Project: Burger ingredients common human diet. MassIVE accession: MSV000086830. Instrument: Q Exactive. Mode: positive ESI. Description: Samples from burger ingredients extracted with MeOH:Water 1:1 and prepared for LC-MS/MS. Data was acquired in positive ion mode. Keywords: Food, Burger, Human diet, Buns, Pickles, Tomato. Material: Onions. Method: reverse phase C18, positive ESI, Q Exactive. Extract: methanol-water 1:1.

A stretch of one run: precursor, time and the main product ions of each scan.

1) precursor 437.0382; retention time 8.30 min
strong (>30%): 153.0347 185.0067 216.9789 259.0259 347.0245
medium (5-30%): 111.9955 144.9755 217.9863 306.9930 348.0323 437.0380
weak (<5%): 113.0419 152.0269 169.0295 186.0143 187.0231 241.0337 291.9695

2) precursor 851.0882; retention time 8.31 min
strong (>30%): 185.0065 216.9792 259.0260 347.0240 437.0385
medium (5-30%): 68.9786 111.9954 153.0348 169.0298 306.9931 348.0324 353.3974 453.4370 580.7565 770.4955

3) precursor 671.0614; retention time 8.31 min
strong (>30%): 185.0068 347.0243
medium (5-30%): 111.9955 257.0097
weak (<5%): 51.9508 78.9106 153.0352 169.0294 203.0171 258.0187 436.8732 456.5037 583.2850 642.1670

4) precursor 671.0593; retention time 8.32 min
strong (>30%): 185.0067 347.0240
medium (5-30%): 111.9955 257.0101
weak (<5%): 91.8894 129.0369 152.0268 153.0346 169.0301 203.0174 258.0185 346.9897 347.1888 664.7332

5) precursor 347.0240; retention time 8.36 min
strong (>30%): 185.0067
medium (5-30%): 111.9954 257.0102 347.0243
weak (<5%): 67.0548 72.9722 95.0856 151.1118 152.0267 153.0346 169.0298 181.1222 182.9909 203.0170 216.9788 258.0178 275.2015 293.2110

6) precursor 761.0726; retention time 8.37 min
strong (>30%): 153.0347 185.0068 216.9792 259.0258 347.0246 348.0326 437.0380
medium (5-30%): 111.9954 186.0145 217.9870 306.9932
weak (<5%): 125.0024 144.9746 169.0293 241.0335 257.0112 607.0598 673.3088

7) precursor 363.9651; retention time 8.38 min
strong (>30%): 147.0298 162.0586
medium (5-30%): 58.0657 73.0110 87.0266 104.9828 113.0422 115.0578 145.0319 184.9637
weak (<5%): 83.0859 116.0528 120.0117 122.0271 145.0148 160.0426 168.9267 194.0307

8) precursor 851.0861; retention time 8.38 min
strong (>30%): 185.0066 216.9788 259.0258 347.0244 437.0381
medium (5-30%): 111.9953 153.0345 217.9867 306.9919 348.0316 436.9783
weak (<5%): 91.8914 169.0302 186.0136 259.0534 527.8983 602.5759 756.6277

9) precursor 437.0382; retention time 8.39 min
strong (>30%): 153.0346 185.0067 216.9789 259.0259 347.0245
medium (5-30%): 111.9955 217.9871 306.9930 348.0321 437.0385
weak (<5%): 113.0420 125.0032 144.9754 152.0268 169.0295 186.0146 241.0340 275.0199

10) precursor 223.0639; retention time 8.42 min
strong (>30%): 223.0637
medium (5-30%): 207.0317 209.0116
weak (<5%): 56.0112 67.8829 73.0472 91.0574 91.8900 136.0759 140.9619 149.0233 158.9722 171.0143 176.9809 190.9993 197.0659 199.9957 210.9906

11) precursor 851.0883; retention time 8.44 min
strong (>30%): 185.0065 216.9789 259.0256 347.0229 437.0383
medium (5-30%): 153.0348 169.0299 217.9871 306.9924 348.0324
weak (<5%): 91.8877 135.1136 342.1840 359.9777 582.4719

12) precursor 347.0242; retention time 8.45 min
strong (>30%): 185.0067
medium (5-30%): 111.9955 257.0100 347.0242
weak (<5%): 72.9722 113.0422 152.0271 153.0346 169.0301 203.0169 216.9786 258.0196

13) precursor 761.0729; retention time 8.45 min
strong (>30%): 153.0347 185.0066 216.9790 259.0258 347.0243 437.0382
medium (5-30%): 111.9955 217.9865 241.0324 306.9926 348.0312
weak (<5%): 144.9756 152.0266 158.8142 169.0292 186.0137 259.0047

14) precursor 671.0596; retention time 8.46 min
strong (>30%): 185.0068 347.0243
medium (5-30%): 111.9956 257.0103
weak (<5%): 91.8872 145.0140 152.0270 169.0294 171.9929 203.0167 246.8519 258.0184 366.1652 426.9818 525.6069 531.6127 549.1470

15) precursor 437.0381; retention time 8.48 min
strong (>30%): 153.0345 185.0069 216.9788 259.0256 306.9930 347.0252 437.0390
medium (5-30%): 91.8883 111.9955 113.0418 113.1075 131.0530 217.9870 348.0313
weak (<5%): 144.9753 169.0302 347.9969 396.7302

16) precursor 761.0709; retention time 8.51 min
strong (>30%): 185.0067 216.9792 259.0258 347.0246 437.0389
medium (5-30%): 111.9955 153.0352 155.9530 183.9990 257.0096 306.9934 348.0332 565.1714
weak (<5%): 51.9034

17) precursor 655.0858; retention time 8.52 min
strong (>30%): 169.0329 187.0435 331.0505
medium (5-30%): 96.0217 119.0502 137.0608 241.0361 349.0612
weak (<5%): 56.9987 113.0420 136.0525 145.0142 151.0225 210.0601 242.0434 258.0385 259.0475 330.0520

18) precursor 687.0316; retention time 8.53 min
strong (>30%): 362.9980
medium (5-30%): 79.0790 200.9805 202.9642 272.9853 307.9661 332.3323 502.6923
weak (<5%): 65.0456

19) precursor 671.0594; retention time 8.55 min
strong (>30%): 185.0067 257.0102 347.0242
medium (5-30%): 111.9954
weak (<5%): 72.9721 113.0418 151.0193 152.0267 153.0348 169.0298 203.0173 241.0329 258.0182

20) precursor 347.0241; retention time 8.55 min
strong (>30%): 185.0068 257.0102
medium (5-30%): 111.9954 151.0191 347.0242
weak (<5%): 72.9723 152.0269 153.0343 169.0296 203.0177 216.9797 258.0184

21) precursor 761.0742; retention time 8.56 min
strong (>30%): 185.0067 216.9791 259.0258 347.0244 437.0384
medium (5-30%): 111.9956 153.0350 169.0305 217.9883 257.0109 306.9934 348.0313
weak (<5%): 113.0420 275.0223 333.0538 732.5629

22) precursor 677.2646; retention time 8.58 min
strong (>30%): 185.0067 257.0101 347.0243 353.2303
medium (5-30%): 111.9955
weak (<5%): 151.0188 152.0276 153.0346 258.0175 353.1843

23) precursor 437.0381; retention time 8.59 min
strong (>30%): 185.0067 216.9789 259.0257 347.0242
medium (5-30%): 111.9951 153.0347 306.9933 348.0323 437.0385
weak (<5%): 111.9886 113.0421 119.9659 144.9755 152.0267 169.0297 194.8836 217.9870 351.8827

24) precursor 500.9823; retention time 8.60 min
strong (>30%): 216.9790 305.9851
medium (5-30%): 111.9955 185.0070 241.0332 394.9908 410.9649
weak (<5%): 104.9439 113.0035 113.0419 151.0191 152.0270 153.0343 178.9757 215.9718 242.0419 322.9707 378.9226

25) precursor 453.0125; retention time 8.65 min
strong (>30%): 362.9982
medium (5-30%): 113.0417 113.1322 127.0578 173.0445 187.1773 215.0984 232.9525 263.2423 322.9661 364.0086 453.0132
weak (<5%): 90.9382 141.0738

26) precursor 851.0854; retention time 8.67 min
strong (>30%): 185.0069 216.9787 259.0258 347.0244 437.0384
medium (5-30%): 111.9953 153.0347 169.0292 174.9458 250.8454 306.9923 348.0331 444.1169 501.0907
weak (<5%): 69.9572 76.0352 354.2368

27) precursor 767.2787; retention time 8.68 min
strong (>30%): 216.9790 259.0259 347.0244 437.0385
medium (5-30%): 111.9955 153.0349 185.0067 306.9934 348.0319 353.2305
weak (<5%): 91.8878 152.0266 169.0297 217.9863 218.9744 259.0533 349.0224 439.0348

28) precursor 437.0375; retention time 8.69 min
strong (>30%): 216.9790 259.0260 347.0244
medium (5-30%): 111.9955 153.0347 185.0068 306.9932 348.0327 437.0383
weak (<5%): 113.0421 131.0530 144.9755 152.0273 169.0292 186.0148 217.9870 234.9896 241.0325

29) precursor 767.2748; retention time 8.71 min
strong (>30%): 216.9789 259.0257 347.0244 437.0373
medium (5-30%): 111.9957 153.0349 185.0066 216.9995 218.9745 261.0218 306.9944 308.9894 347.0664 348.0305 349.0213 353.2310 438.0423 439.0343

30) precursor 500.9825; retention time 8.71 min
strong (>30%): 216.9789 305.9850
medium (5-30%): 111.9954 151.0190 185.0065 241.0328 410.9687
weak (<5%): 104.9443 113.0036 152.0278 153.0352 215.9722 242.0434 305.9478 322.9702 337.3701 394.9941 500.9828

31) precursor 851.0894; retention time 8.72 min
strong (>30%): 216.9788 259.0259 347.0245 437.0381
medium (5-30%): 113.0421 153.0346 185.0072 306.9928 348.0312
weak (<5%): 65.0987 100.8752 152.0272 186.0143 333.9871 390.3028 491.9078 604.4542 775.6188

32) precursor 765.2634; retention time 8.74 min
strong (>30%): 216.9791 259.0262 347.0246 437.0385
medium (5-30%): 111.9957 153.0351 185.0069 261.0222 306.9931 348.0312
weak (<5%): 187.0031 217.9865 218.9738 349.0220 362.4319 439.0342 594.4836 700.0016

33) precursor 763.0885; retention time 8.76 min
strong (>30%): 185.0068 216.9790 259.0258 347.0243 349.0407 437.0387
medium (5-30%): 111.9958 113.0422 153.0344 260.0348 306.9941 348.0332
weak (<5%): 55.9490 292.2325 309.7951 437.0961 468.3451 630.6860

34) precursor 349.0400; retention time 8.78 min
strong (>30%): 111.9955 185.0068 349.0401
medium (5-30%): 128.9805 144.9755 153.0347 218.9945 259.0259 260.0335 275.0206
weak (<5%): 104.9828 113.0032 113.0421 131.0523 152.0269 169.0300 187.0224 202.0093

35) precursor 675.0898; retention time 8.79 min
strong (>30%): 185.0068 349.0401
medium (5-30%): 111.9955 144.9758 259.0259 260.0340
weak (<5%): 91.8868 113.0034 113.0423 152.0273 153.0348 169.0293 187.0219 218.9953 267.9502 275.0199 349.1995 401.1298

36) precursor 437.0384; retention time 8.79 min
strong (>30%): 185.0068 216.9790 259.0265 347.0244
medium (5-30%): 111.9955 113.0420 153.0345 169.0299 306.9926 348.0318 437.0368
weak (<5%): 91.8894 105.8992 127.8654 186.0146 223.2825 248.1960 260.7685

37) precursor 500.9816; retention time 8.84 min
strong (>30%): 216.9788 305.9850
medium (5-30%): 111.9953 151.0191 185.0069 215.9714 241.0329 320.9544 410.9661
weak (<5%): 113.0034 113.0421 152.0267 153.0347 175.1200 301.0724 304.9787 322.9694 394.9920

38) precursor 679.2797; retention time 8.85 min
strong (>30%): 353.2302
medium (5-30%): 185.0067 259.0259 349.0403 351.0367 351.2147
weak (<5%): 91.8863 144.9754 151.0183 153.0347 195.1378 218.9947 261.0215 349.3484 353.2751 458.0446 640.7692 661.9357

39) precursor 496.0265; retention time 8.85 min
strong (>30%): 113.0421
medium (5-30%): 73.0111 97.0649 101.0421 102.9674 104.9828 111.0265 129.0369 131.0529 135.9470 136.9549 144.0066 145.0142 163.0247 264.9846 267.0005
weak (<5%): 134.9397 152.9493

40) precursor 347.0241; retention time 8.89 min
strong (>30%): 185.0068
medium (5-30%): 111.9956 257.0102 347.0244
weak (<5%): 72.9722 152.0269 153.0345 169.0297 203.0175 258.0187

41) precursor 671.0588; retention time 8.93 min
strong (>30%): 185.0068 347.0244
medium (5-30%): 111.9955 257.0103
weak (<5%): 72.9722 152.0269 169.0298 203.0172 241.0324 258.0185

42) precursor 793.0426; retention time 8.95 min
strong (>30%): 185.0066 338.9652 469.0086
medium (5-30%): 91.8858 111.9954 164.0747 169.0296 187.2323 217.9865 248.9512 259.9184 273.0066 347.0241 378.9963 508.4588 651.4658
weak (<5%): 56.9233

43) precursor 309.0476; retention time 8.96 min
strong (>30%): 113.0421
medium (5-30%): 69.0703 73.0110 104.9829 145.0141
weak (<5%): 61.0111 91.0214 97.0649 106.9985 112.0342 114.0502 122.9936 129.0371 147.0300 193.1226 197.0128 235.0276 291.1959

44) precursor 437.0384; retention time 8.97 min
strong (>30%): 185.0067 216.9789 347.0248
medium (5-30%): 111.9954 113.0597 153.0349 259.0261 306.9928 348.0321 437.0370
weak (<5%): 113.0425 113.1077 114.0631 152.0267 169.0292 193.1741 217.9871 380.8273

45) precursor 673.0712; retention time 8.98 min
strong (>30%): 185.0067 347.0242
medium (5-30%): 61.9781 111.9958 144.9761 152.0277 153.0353 187.0036 218.9972 235.2792 257.0106 322.0824 349.0383 361.4457 488.1920 566.6120 655.3505

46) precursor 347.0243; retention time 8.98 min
strong (>30%): 185.0068
medium (5-30%): 111.9954 216.9787 257.0105 347.0241
weak (<5%): 91.8913 113.0420 152.0270 169.0291 203.0167 208.8189 228.9322 246.2749 342.6692

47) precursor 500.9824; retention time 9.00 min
strong (>30%): 113.0032 185.0067 216.9790 241.0333 305.9851
medium (5-30%): 111.9956 151.0191 201.0016 215.9714 257.0105 304.9787 306.9937 347.0234 394.9918 410.9685
weak (<5%): 152.0260 153.0349 169.0281

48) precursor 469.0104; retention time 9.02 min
strong (>30%): 185.0068
medium (5-30%): 111.9956 153.0344 217.9861 248.9508 338.9659 378.9977 469.0111
weak (<5%): 91.8870 91.8918 157.9032 209.1010 306.9898 434.4174

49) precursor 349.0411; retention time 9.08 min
strong (>30%): 128.9804 144.9755 153.0346 218.9947 349.0401
medium (5-30%): 113.0034 113.0422 131.0526 185.0059 202.0093 275.0215
weak (<5%): 55.8976 91.8897 111.9960 181.0492 186.0152 251.1260 259.0280

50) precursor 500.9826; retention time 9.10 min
strong (>30%): 216.9790 241.0330 305.9850
medium (5-30%): 111.9953 113.0033 151.0189 153.0354 185.0068 201.0010 215.9712 232.9741 304.9770 320.9536 394.9901 410.9685
weak (<5%): 152.0267 242.0408 322.9707

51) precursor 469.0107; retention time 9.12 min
strong (>30%): 185.0069 217.9869 338.9650
medium (5-30%): 111.9956 153.0351 248.9509 378.9970 469.0097
weak (<5%): 91.8898 101.0136 152.0274 152.0919 169.0301 203.0171 216.9787 249.9590 273.0056 306.9933

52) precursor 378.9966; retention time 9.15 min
strong (>30%): 111.9955 185.0068 216.9792 248.9506
medium (5-30%): 67.0946 69.8829 113.0427 127.0108 151.0193 177.0383 182.9918 215.9721 241.0340 273.8147 288.9822 305.9861 378.9991
weak (<5%): 56.0504

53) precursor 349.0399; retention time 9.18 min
strong (>30%): 111.9955 185.0068 259.0260 349.0401
medium (5-30%): 113.0422 260.0338
weak (<5%): 78.0802 128.9799 144.9756 145.0138 152.0273 153.0344 169.0296 187.0221 218.9942

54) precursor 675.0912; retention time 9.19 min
strong (>30%): 185.0067 259.0261 349.0398
medium (5-30%): 111.9954 260.0338
weak (<5%): 91.8731 139.9241 147.0472 169.0303 301.7656 312.1957 348.9969 349.2004 386.3977 405.2590 409.7928 485.4045 633.6188

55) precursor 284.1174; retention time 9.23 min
strong (>30%): 104.9829 147.0298 165.0405
medium (5-30%): 73.0110 83.0858 87.0265 101.0420 113.0421
weak (<5%): 58.9956 61.0112 69.0704 74.0190 91.8882 149.0457 152.0570

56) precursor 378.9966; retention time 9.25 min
strong (>30%): 111.9955 185.0068 216.9790
medium (5-30%): 91.8900 182.9910 241.0325 248.9512 356.1864 378.9970
weak (<5%): 55.9405 117.0618 233.9233 263.2538

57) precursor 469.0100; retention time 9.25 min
strong (>30%): 185.0067 248.9508 338.9646
medium (5-30%): 111.9955 153.0346 217.9864 378.9983 469.0100
weak (<5%): 54.0809 63.8992 83.9917 113.0423 182.9907 216.9797 223.0233 223.0453 273.0038 380.7842

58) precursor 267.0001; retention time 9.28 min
strong (>30%): 113.0421
medium (5-30%): 73.0109 111.0264 116.9826 129.0369 144.0063
weak (<5%): 58.9955 69.0704 79.0547 101.0422 103.9749 104.9829 112.0344 142.9983 145.0143 146.0225 161.0095 267.0004

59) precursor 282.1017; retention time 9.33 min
strong (>30%): 104.9829 113.0421 147.0298
medium (5-30%): 61.0112 73.0110 83.0857 87.0265 101.0421 114.0500 163.0248
weak (<5%): 58.9955 69.0703 74.0189 89.0057 145.0142

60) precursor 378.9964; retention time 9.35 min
strong (>30%): 111.9955 151.0192 185.0068 216.9790 241.0333
medium (5-30%): 152.0267 153.0335 215.9713 288.9829 305.9852 378.9976
weak (<5%): 73.0299 135.0651 171.1375 248.9515

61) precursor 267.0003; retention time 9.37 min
strong (>30%): 113.0421
medium (5-30%): 73.0111 129.0370 144.0063
weak (<5%): 58.9956 79.0546 101.0422 103.9751 104.9829 111.0263 112.0345 116.9829 136.9552 142.9988 145.0139 146.0218 161.0091 267.0011

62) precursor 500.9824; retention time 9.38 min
strong (>30%): 113.0033 185.0068 216.9787 257.0103 410.9673
medium (5-30%): 111.9958 151.0189 215.9719 241.0342 305.9852 306.9933 347.0243 500.9836
weak (<5%): 72.0811 113.0423 153.0341 299.8172 329.1254

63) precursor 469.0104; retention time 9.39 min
strong (>30%): 185.0068 248.9508 338.9651
medium (5-30%): 91.8882 111.9957 113.0422 217.9870 378.9971 469.0131
weak (<5%): 53.0235 53.0286 100.0956 153.0355 250.9675 290.6949

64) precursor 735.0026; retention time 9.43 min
strong (>30%): 185.0068 216.9791 305.9843 378.9966
medium (5-30%): 111.9956 151.0193 241.0332 288.9828
weak (<5%): 91.8893 111.9891 153.0346 169.0293 215.9718 282.0799 362.1973 366.2167 379.0461 693.1317

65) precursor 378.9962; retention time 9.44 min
strong (>30%): 111.9954 185.0068 216.9790
medium (5-30%): 151.0193 153.0343 215.9713 241.0328 248.9509 288.9836 305.9854 378.9958
weak (<5%): 72.9723 104.9435 152.0270 153.0656 169.0293 201.0014 242.0407

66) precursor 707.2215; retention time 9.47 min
strong (>30%): 185.0068 216.9790 351.2148 378.9962
medium (5-30%): 111.9954 241.0335 251.1265 305.9852
weak (<5%): 153.0357 162.8234 215.9717 389.8415 441.3774

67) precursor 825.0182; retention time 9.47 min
strong (>30%): 185.0067 248.9511 338.9651 378.9979
medium (5-30%): 91.8895 111.9956 113.0419 216.9794 217.9864 241.0335 305.9866 469.0104
weak (<5%): 291.9322 306.9939 466.4337 514.6795 517.6603 804.8332

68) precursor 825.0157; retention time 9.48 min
strong (>30%): 185.0067 248.9515 338.9646 378.9962
medium (5-30%): 111.9952 216.9783 217.9877 240.7574 241.0336 469.0088 470.0074

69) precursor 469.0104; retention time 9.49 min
strong (>30%): 185.0068 248.9510 338.9653 378.9973
medium (5-30%): 111.9957 153.0350 180.1201 217.9865
weak (<5%): 169.0309 183.9988 335.2739 448.1204

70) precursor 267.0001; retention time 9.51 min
strong (>30%): 103.9750 113.0421 116.9829 162.0170
medium (5-30%): 58.9956 73.0108 102.9671 104.9827 111.0265 112.0344 114.0500 120.9779 129.0372 142.9984 144.0064 145.0143 161.0088 175.9789

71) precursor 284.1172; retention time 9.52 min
strong (>30%): 104.9829 147.0299 165.0405
medium (5-30%): 61.0112 73.0110 83.0858 87.0265 101.0423 113.0421 167.0857
weak (<5%): 55.0549 58.9956 69.0704 74.0189 81.0704 152.0572 165.0616 167.0992

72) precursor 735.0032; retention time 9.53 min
strong (>30%): 185.0068 216.9788 305.9843 378.9963
medium (5-30%): 111.9952 151.0194 203.0168 241.0326 288.9818
weak (<5%): 318.8254 428.3194 567.0739 669.8890

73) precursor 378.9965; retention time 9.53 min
strong (>30%): 111.9955 185.0067 216.9790 241.0331 305.9850
medium (5-30%): 151.0191 288.9829 378.9979
weak (<5%): 67.0542 102.0125 104.9445 153.0345 169.0298 215.9720 248.9510 264.9716

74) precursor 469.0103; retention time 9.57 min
strong (>30%): 185.0068 248.9510 378.9965
medium (5-30%): 217.9867 338.9645
weak (<5%): 72.9722 91.8877 109.8894 111.9956 113.0422 131.0528 153.0345 169.0291 182.9910 198.0412 216.9787 306.9914 469.0097
